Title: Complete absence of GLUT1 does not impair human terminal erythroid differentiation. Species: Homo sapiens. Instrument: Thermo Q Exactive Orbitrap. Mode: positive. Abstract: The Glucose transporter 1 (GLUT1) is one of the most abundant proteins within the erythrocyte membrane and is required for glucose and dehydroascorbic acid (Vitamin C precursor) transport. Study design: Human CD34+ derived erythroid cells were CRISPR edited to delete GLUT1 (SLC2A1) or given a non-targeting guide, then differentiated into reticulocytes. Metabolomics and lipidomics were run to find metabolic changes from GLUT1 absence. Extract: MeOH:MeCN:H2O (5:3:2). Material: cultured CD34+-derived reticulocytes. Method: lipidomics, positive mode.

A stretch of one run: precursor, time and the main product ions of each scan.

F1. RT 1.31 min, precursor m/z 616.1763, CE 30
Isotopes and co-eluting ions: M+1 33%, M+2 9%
#Product m/z|RA
83.9583|22
92.1050|42
311.0285|25
409.0479|25
425.8603|26
557.1611|53
585.9996|24
601.1561|24
616.1743|100

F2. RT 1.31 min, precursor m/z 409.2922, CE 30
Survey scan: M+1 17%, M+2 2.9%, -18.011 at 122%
#Product m/z|RA
54.1133|11
63.5818|11
92.1020|15
142.2857|15
172.1536|16
409.2918|100

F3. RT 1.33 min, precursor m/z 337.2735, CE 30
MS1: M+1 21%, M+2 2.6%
#Product m/z|RA
51.0196|27
55.0551|58
67.0550|62
69.0707|79
80.0975|34
81.0705|72
83.0862|65
95.0859|100
131.0532|31
141.9535|35
270.1215|38
337.2727|96

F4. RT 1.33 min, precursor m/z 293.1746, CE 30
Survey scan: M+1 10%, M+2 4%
#Product m/z|RA
67.0620|10
67.8984|10
110.0373|11
156.1252|13
181.0487|14
237.1118|17
255.7969|12
264.8001|12
293.1736|100

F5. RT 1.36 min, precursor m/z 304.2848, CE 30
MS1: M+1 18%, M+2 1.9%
#Product m/z|RA
57.0707|3
58.0660|34
62.0608|4
71.0861|1
75.0446|5
85.1021|2
88.0761|4
91.0548|23
92.0997|2
92.1051|3
102.0918|2
118.0868|2
212.2369|20
304.2810|100

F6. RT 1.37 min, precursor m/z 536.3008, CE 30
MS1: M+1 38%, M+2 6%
#Product m/z|RA
53.0414|14
62.0570|14
92.1016|21
102.0552|75
135.0801|100
208.9932|15
285.1481|40

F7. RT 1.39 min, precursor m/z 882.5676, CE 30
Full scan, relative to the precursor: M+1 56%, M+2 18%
#Product m/z|RA
92.1048|58
102.0919|100
171.1980|44
312.8821|39
337.2814|39
402.7652|37
422.7195|48
882.5618|70

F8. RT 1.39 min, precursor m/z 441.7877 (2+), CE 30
#Product m/z|RA
61.3383|24
100.1907|26
102.0917|100
120.4689|28
123.1166|51
171.1926|29
272.3236|39
334.7267|76
579.5466|33
632.6301|30
637.5336|31

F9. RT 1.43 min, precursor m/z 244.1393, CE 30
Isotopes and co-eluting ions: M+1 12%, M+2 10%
#Product m/z|RA
92.0995|2
92.1047|7
101.0088|22
119.0191|100
124.0241|6
137.0296|28
142.0349|59
143.0557|3
160.0453|19
161.0294|3
161.0658|88
165.2061|3
179.0397|3
179.0761|52

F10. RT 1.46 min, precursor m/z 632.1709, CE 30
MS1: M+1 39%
#Product m/z|RA
112.1176|41
118.6724|40
121.3372|41
153.6813|41
160.6641|40
239.5117|43
573.1506|62
632.1638|100

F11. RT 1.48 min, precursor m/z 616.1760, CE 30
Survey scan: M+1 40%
#Product m/z|RA
85.9723|19
92.1026|44
141.1648|18
490.6516|21
557.1611|35
616.1731|100

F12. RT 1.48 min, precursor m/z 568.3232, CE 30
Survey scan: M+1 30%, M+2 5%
#Product m/z|RA
87.0446|33
92.1042|90
97.0754|28
184.0731|100
224.1148|31
427.3049|94
442.4192|44
444.2494|33

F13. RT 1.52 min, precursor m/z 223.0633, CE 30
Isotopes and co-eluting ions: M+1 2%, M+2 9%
#Product m/z|RA
62.0433|23
92.1049|35
93.0514|24
107.0494|31
149.0233|100
193.1078|28
223.0627|47

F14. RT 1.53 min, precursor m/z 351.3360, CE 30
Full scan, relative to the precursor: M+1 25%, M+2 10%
#Product m/z|RA
55.9649|2
57.0645|2
88.0889|2
264.2916|2
351.3361|100

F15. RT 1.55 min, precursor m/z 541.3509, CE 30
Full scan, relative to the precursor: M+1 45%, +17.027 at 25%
#Product m/z|RA
57.0707|38
59.0612|100
92.1014|56
92.1060|31
97.0653|73
136.0127|28
136.0226|28
166.0079|29
183.0651|26
219.1744|86
237.1121|37
373.1615|32

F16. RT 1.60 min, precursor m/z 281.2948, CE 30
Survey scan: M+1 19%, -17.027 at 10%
#Product m/z|RA
281.2302|1
281.2450|1
281.2947|100

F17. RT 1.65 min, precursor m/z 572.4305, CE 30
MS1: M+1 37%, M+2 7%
#Product m/z|RA
58.0661|6
135.0806|16
223.1109|5
330.2067|7
572.4319|100

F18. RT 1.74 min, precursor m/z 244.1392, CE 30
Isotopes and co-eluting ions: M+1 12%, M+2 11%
#Product m/z|RA
94.9546|3
101.0088|30
107.1117|4
119.0191|100
124.0246|9
137.0292|27
137.0383|4
139.0257|3
142.0349|58
160.0451|16
161.0657|90
179.0761|47
184.0814|9

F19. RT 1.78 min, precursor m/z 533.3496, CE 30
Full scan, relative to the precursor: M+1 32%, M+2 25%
#Product m/z|RA
59.0612|100
92.1032|1
441.9564|1

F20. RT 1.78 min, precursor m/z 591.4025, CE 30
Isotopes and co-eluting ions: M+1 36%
#Product m/z|RA
50.0449|2
59.0612|100
61.9585|1
92.1031|4
441.8416|2
517.0949|2
531.5527|2

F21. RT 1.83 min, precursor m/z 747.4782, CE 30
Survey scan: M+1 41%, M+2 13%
#Product m/z|RA
59.0612|100
125.8774|12
463.1582|18
584.2399|16

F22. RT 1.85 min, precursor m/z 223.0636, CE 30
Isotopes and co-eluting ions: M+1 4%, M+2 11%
#Product m/z|RA
51.9357|46
93.0705|47
107.0492|65
149.0234|100
175.1653|61
182.1497|42

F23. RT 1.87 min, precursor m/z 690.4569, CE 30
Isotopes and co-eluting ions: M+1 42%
#Product m/z|RA
85.0290|13
92.1048|8
149.8442|3
184.0739|5
203.1059|9
221.1180|18
221.1373|4
259.1689|100
267.1219|6
323.1838|4
395.2433|4
476.5355|3
543.2905|10
599.3544|5

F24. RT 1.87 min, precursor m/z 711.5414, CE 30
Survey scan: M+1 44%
#Product m/z|RA
59.0611|100
90.0301|22
92.1020|30
175.8787|23
705.3776|28

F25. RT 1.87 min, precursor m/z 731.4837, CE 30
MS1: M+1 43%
#Product m/z|RA
59.0613|100
62.6714|11
145.2672|12
212.7101|13
601.8536|13

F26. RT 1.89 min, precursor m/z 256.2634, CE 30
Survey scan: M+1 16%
#Product m/z|RA
92.1052|17
205.7625|9
219.9715|8
256.2627|100

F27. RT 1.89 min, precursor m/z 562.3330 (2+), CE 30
#Product m/z|RA
80.4946|12
86.6501|12
92.1035|37
95.8239|11
101.5514|11
172.1603|12
184.0733|100
194.4200|14
201.1458|14
262.8104|13
334.5510|13
480.5123|15
697.1925|15

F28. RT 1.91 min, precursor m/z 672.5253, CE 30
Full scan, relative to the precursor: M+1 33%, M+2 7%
#Product m/z|RA
89.0602|100
92.1003|41
92.1050|61
110.9547|30
133.0856|71
184.0728|37
227.9592|36
256.0693|35
525.1335|38
550.5405|38

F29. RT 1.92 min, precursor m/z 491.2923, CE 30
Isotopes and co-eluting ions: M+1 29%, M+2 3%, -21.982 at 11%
#Product m/z|RA
59.0613|100
92.1026|29
149.0961|21
196.0318|9
267.0426|18
323.1043|29
379.1650|36
435.2298|12

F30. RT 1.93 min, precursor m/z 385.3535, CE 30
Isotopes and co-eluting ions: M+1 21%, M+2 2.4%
#Product m/z|RA
53.0541|2
59.0613|100
92.1016|6
280.1864|4

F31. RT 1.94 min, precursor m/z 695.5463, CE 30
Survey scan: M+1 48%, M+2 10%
#Product m/z|RA
59.0612|100
86.0971|1
92.1019|3
100.1125|4
184.0732|21
185.0764|4
304.2246|3
321.2533|6
377.3155|2
413.2428|2
469.3090|6
525.3690|16
581.4318|13
637.4954|10

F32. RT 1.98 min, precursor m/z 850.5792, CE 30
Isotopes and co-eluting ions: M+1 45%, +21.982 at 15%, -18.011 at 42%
#Product m/z|RA
78.0705|5
86.0971|7
92.1032|16
95.8616|6
102.1223|5
110.9643|7
184.0732|100
236.9692|6
365.6694|5
371.1929|6
549.8874|6
734.3937|7

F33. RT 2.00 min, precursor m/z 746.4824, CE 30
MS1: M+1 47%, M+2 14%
#Product m/z|RA
92.1018|77
92.1072|33
173.0802|37
184.0729|88
267.1215|90
314.6721|33
321.1324|92
323.1851|60
377.1931|54
395.2048|83
415.1736|37
487.1942|100
543.2554|44
599.3168|52

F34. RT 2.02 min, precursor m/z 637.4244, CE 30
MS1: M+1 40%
#Product m/z|RA
59.0612|100
92.1030|13
184.0732|13
259.1691|12

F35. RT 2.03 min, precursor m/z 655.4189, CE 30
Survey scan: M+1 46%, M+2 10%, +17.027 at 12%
#Product m/z|RA
59.0612|4
63.9178|3
64.0148|3
73.9481|4
92.1033|7
130.8385|4
198.1832|4
203.1060|7
259.1692|100
619.7766|5

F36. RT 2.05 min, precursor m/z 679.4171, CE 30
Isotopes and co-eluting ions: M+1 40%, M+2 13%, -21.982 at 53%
#Product m/z|RA
92.1019|3
109.1428|1
184.0743|2
679.4174|100

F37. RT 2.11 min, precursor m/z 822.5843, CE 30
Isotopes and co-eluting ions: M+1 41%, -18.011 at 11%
#Product m/z|RA
86.0972|5
92.1007|8
92.1057|4
168.1162|4
184.0731|100
337.3374|4
367.2992|4
484.3230|4
503.5692|4
642.6796|3
751.0898|4

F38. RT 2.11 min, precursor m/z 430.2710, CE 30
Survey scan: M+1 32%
#Product m/z|RA
59.0613|32
133.9884|25
151.0143|21
157.0038|17
174.0308|35
175.0147|19
192.0415|100
211.1064|14
311.2932|19

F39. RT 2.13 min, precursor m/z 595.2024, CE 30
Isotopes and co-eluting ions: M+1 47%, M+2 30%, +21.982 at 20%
#Product m/z|RA
51.9888|19
59.0611|100
92.1033|86
186.1668|21
226.8856|21
578.8975|23
586.4194|23

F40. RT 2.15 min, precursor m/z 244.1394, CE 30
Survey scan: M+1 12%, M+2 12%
#Product m/z|RA
92.1050|13
101.0088|25
107.9176|4
119.0191|100
124.0245|8
125.0540|4
127.0407|4
137.0294|28
142.0348|57
143.0553|5
160.0451|15
161.0658|76
167.2145|4
179.0763|41

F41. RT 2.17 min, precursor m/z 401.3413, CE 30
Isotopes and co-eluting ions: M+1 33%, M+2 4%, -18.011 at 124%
#Product m/z|RA
59.0613|69
81.0699|30
92.1034|98
135.0803|44
135.1165|45
156.0963|33
191.1063|68
229.8839|33
383.3303|76
401.3402|100

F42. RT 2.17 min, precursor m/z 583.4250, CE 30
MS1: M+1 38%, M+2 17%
#Product m/z|RA
54.0436|7
59.0612|100
73.9789|9
92.1040|22
154.0941|11
240.7880|10
333.6757|9

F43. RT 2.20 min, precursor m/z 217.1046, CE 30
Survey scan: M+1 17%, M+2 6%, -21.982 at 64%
#Product m/z|RA
55.9869|4
63.0596|5
67.0572|5
92.1052|19
114.0911|6
193.9504|6
217.1046|100

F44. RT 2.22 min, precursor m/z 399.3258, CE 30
#Product m/z|RA
59.0613|100
92.1050|45
116.0705|66
399.3232|75

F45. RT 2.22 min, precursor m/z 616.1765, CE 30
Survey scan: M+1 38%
#Product m/z|RA
71.0863|27
77.0571|30
83.0160|32
88.8651|28
189.2193|36
327.1072|41
368.7715|38
532.6234|34
544.2279|45
557.1602|59
616.1734|100

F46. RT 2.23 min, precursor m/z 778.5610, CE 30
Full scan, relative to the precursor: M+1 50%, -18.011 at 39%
#Product m/z|RA
58.0661|4
68.0957|3
92.1037|9
135.0803|6
151.1068|4
219.0895|4
259.0230|4
293.0769|4
327.1429|4
386.1324|4
481.6768|4
605.9653|4
778.5609|100

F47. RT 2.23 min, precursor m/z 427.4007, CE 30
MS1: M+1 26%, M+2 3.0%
#Product m/z|RA
59.0613|100
92.1037|17
168.9330|4

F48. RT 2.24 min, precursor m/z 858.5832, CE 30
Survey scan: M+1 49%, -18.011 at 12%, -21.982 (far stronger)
#Product m/z|RA
86.0972|16
92.1053|19
184.0734|100
442.4398|6
638.3876|7
675.5182|55
783.6522|7
799.5021|9

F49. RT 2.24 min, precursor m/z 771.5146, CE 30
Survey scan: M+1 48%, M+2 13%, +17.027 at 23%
#Product m/z|RA
58.9534|8
59.0613|100
92.1028|34
169.1484|8
248.2387|8
282.9185|9
370.7674|9
412.1171|9
695.4310|9

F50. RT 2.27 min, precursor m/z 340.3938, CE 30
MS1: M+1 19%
#Product m/z|RA
85.8953|8
109.1010|9
159.9191|9
210.9312|9
225.9721|9
311.3123|17
336.1866|10
340.3926|100

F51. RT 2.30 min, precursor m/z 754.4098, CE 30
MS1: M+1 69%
#Product m/z|RA
92.1023|36
105.0702|100
135.0803|65
184.0345|20
189.8468|20
285.1495|32
360.2552|23
389.2119|22
394.3082|21
511.7061|21
560.4426|26

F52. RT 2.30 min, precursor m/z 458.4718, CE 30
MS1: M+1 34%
#Product m/z|RA
59.0612|27
92.1010|73
112.0876|25
143.9033|23
212.2378|32
224.0683|23
366.4092|57
458.4696|100

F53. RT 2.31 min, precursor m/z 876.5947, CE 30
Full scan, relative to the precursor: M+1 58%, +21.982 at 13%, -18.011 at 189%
#Product m/z|RA
92.1030|22
125.9075|9
184.0731|100
311.7178|10
339.4020|10
422.2499|10
466.9920|10
563.3003|10
765.8809|10

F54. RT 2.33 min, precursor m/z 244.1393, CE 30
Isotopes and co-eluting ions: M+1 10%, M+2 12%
#Product m/z|RA
92.1031|10
101.0087|26
119.0191|100
124.0244|5
137.0294|21
138.0330|5
142.0351|62
143.0552|6
149.9002|5
160.0455|14
161.0656|90
179.0761|51
184.0819|5

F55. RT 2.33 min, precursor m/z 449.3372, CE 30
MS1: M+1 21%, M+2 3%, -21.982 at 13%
#Product m/z|RA
54.0491|6
59.0612|100
73.9439|7
138.0655|7

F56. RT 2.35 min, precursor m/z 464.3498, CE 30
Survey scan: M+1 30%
#Product m/z|RA
57.9593|4
423.3225|100
426.3013|4
441.3363|5

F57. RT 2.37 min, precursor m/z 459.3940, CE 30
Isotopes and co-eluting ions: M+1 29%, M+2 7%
#Product m/z|RA
59.0612|100
92.1041|11
195.1839|5
293.8047|6

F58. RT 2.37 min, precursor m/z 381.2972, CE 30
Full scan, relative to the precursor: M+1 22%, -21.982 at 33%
#Product m/z|RA
51.0603|37
92.1032|100
152.1955|44
265.2723|90
381.2975|98

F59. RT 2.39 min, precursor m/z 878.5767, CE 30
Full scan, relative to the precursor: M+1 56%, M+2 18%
#Product m/z|RA
75.9524|21
83.0497|32
92.1054|90
163.1113|24
184.0728|42
216.0555|28
219.1743|39
303.7318|24
305.7097|24
415.1724|77
471.2356|100
527.2979|54
731.4127|26

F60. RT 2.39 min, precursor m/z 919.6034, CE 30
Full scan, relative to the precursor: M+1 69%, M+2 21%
#Product m/z|RA
67.9341|31
92.1033|100
95.8889|37
272.3361|39
312.0202|34
714.4149|41

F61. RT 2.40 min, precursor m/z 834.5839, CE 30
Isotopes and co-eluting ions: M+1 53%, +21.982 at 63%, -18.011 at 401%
#Product m/z|RA
60.9203|5
184.0732|100
492.4603|6
498.8827|7
554.7292|6
762.7207|6

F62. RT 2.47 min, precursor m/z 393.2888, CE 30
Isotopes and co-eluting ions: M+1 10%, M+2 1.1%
#Product m/z|RA
57.0709|21
58.0741|5
71.0863|21
72.0896|8
92.1006|4
92.1062|5
149.0233|97
150.0267|100
151.0284|45
167.0334|8
168.0376|8
169.0395|7
191.2359|4
323.7168|4

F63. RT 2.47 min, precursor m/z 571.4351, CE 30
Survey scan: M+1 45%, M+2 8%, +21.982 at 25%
#Product m/z|RA
59.0611|12
91.0109|4
92.1022|9
237.0001|5
242.0122|4
257.8096|6
383.3306|100

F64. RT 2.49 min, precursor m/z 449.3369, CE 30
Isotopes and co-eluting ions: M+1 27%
#Product m/z|RA
59.0612|100
92.1047|1

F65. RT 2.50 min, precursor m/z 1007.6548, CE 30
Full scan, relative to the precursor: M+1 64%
#Product m/z|RA
70.0912|40
92.1052|100
137.8716|46
169.8470|46
225.8430|47
258.9221|51
355.1352|48
475.6772|47
584.2946|48

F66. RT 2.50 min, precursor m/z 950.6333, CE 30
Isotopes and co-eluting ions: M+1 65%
#Product m/z|RA
85.0288|12
92.1006|5
92.1058|6
203.1058|11
219.1747|9
221.1174|16
259.1691|100
267.1220|7
471.2358|7
527.3019|7
543.2903|13
599.3603|9
691.3384|9
747.4111|5

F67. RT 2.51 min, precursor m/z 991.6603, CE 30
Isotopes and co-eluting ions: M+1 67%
#Product m/z|RA
92.1031|100
164.1039|58
380.0114|66
570.6219|66
851.3234|67

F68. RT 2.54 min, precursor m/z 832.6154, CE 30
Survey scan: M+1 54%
#Product m/z|RA
75.8916|6
86.0976|5
92.1023|13
184.0732|100
270.2654|6
309.0269|5
396.6686|8
407.8388|7
531.5621|6

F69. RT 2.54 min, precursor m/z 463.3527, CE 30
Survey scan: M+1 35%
#Product m/z|RA
53.8549|9
59.0612|100
60.7516|8
72.8278|10
75.9154|9
92.1044|45
162.3259|10

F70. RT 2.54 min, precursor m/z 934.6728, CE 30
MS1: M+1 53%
#Product m/z|RA
66.6252|8
70.6961|8
78.6366|8
81.4333|9
82.6968|9
131.8105|8
184.0731|100
233.3936|9
410.4497|11

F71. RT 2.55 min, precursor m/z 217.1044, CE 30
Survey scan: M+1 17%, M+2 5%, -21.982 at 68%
#Product m/z|RA
92.1029|5
114.0914|10
168.9173|6
217.1043|100

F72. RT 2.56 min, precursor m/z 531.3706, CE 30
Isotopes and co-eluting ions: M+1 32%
#Product m/z|RA
59.0612|100
92.1000|7
92.1059|8
108.8891|3
127.9768|3
194.7736|3
282.2787|4
388.1648|4

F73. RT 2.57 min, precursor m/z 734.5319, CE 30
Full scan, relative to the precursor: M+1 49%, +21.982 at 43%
#Product m/z|RA
71.0863|29
75.9940|30
92.1025|100
170.0195|31
231.9394|34
313.2762|43
337.2726|41
575.5027|79

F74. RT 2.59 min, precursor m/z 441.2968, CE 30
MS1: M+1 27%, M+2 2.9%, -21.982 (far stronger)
#Product m/z|RA
59.0612|21
88.0303|6
92.1021|11
280.8127|7
381.0957|9
441.2958|100

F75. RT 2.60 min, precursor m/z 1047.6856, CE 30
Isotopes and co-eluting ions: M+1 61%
#Product m/z|RA
89.0447|53
92.1013|100
148.9492|71
325.7139|72
335.0265|58
337.1764|67

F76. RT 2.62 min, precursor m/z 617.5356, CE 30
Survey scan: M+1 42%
#Product m/z|RA
59.0612|100
61.0376|1
76.0441|1
84.8678|2
92.1002|3
92.1062|3
120.0379|2
482.5780|2

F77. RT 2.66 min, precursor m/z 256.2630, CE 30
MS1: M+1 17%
#Product m/z|RA
88.0760|7
92.1035|25
99.0381|7
100.8832|6
125.0867|6
256.2626|100

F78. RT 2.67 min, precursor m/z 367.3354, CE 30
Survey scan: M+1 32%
#Product m/z|RA
55.0552|21
81.0703|29
83.0859|27
92.1038|48
95.0859|44
109.1013|22
145.1011|42
147.1166|38
159.1170|43
173.1327|25
232.7411|23
271.9577|22
285.2974|70
367.3345|100

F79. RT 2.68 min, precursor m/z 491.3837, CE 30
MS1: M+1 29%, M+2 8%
#Product m/z|RA
59.0612|100
145.1045|3
170.9332|3
257.3178|3

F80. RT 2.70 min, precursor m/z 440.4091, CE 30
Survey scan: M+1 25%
#Product m/z|RA
50.0250|25
340.3202|100
360.0584|33
440.4081|77

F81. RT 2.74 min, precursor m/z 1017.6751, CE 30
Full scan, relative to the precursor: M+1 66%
#Product m/z|RA
92.1008|100
239.1868|30
278.8325|32
298.7877|30
416.2012|29

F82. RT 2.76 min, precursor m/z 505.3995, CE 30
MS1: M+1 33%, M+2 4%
#Product m/z|RA
59.0612|100
92.1053|6
160.1246|5
365.9750|4

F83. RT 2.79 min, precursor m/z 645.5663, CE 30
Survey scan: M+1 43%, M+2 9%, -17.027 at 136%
#Product m/z|RA
59.0612|100
92.1016|18
130.1362|3
130.1724|3
284.9510|3
333.7455|3

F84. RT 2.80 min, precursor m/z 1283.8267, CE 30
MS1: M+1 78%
#Product m/z|RA
92.1030|100
181.6852|24
257.4585|27
261.7730|26
347.5953|25
449.9105|25

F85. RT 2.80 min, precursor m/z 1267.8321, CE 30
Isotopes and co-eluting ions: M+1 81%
#Product m/z|RA
92.1005|100
92.1063|66
161.9464|45
261.9585|44
274.7918|46
383.1436|41
511.4520|48
1048.9961|54
1175.3456|61

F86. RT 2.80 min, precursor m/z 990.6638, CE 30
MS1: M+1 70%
#Product m/z|RA
92.1038|95
219.1744|47
290.1384|20
471.2001|100
527.2645|32
583.3258|28
768.4227|23
810.2991|23

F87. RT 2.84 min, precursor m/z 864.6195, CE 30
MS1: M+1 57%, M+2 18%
#Product m/z|RA
67.0548|1
81.0704|1
86.0970|7
92.1029|1
95.0860|2
104.1071|1
125.0000|2
184.0732|100
393.3352|2
679.5609|2
806.5633|2

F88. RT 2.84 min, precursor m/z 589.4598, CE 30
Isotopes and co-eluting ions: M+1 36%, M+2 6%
#Product m/z|RA
53.7603|6
59.0612|100
128.4596|9
189.6949|8
197.2664|8
257.3140|8

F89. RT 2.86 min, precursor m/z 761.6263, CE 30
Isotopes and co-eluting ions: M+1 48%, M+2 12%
#Product m/z|RA
86.0971|5
92.1036|2
104.1073|1
124.9996|3
184.0732|100

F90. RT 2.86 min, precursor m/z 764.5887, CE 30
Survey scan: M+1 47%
#Product m/z|RA
67.0550|4
81.0706|5
86.0971|6
91.0548|2
92.1051|2
93.0704|3
95.0860|5
107.0857|2
109.1015|2
133.1014|2
184.0732|100
337.2734|5
623.5042|7
706.5328|3

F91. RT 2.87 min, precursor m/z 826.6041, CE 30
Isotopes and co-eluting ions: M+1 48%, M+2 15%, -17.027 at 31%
#Product m/z|RA
86.0971|6
95.1252|2
104.1072|3
124.0808|2
184.0731|100
208.9952|3
218.7734|2
318.7384|3
769.7209|3
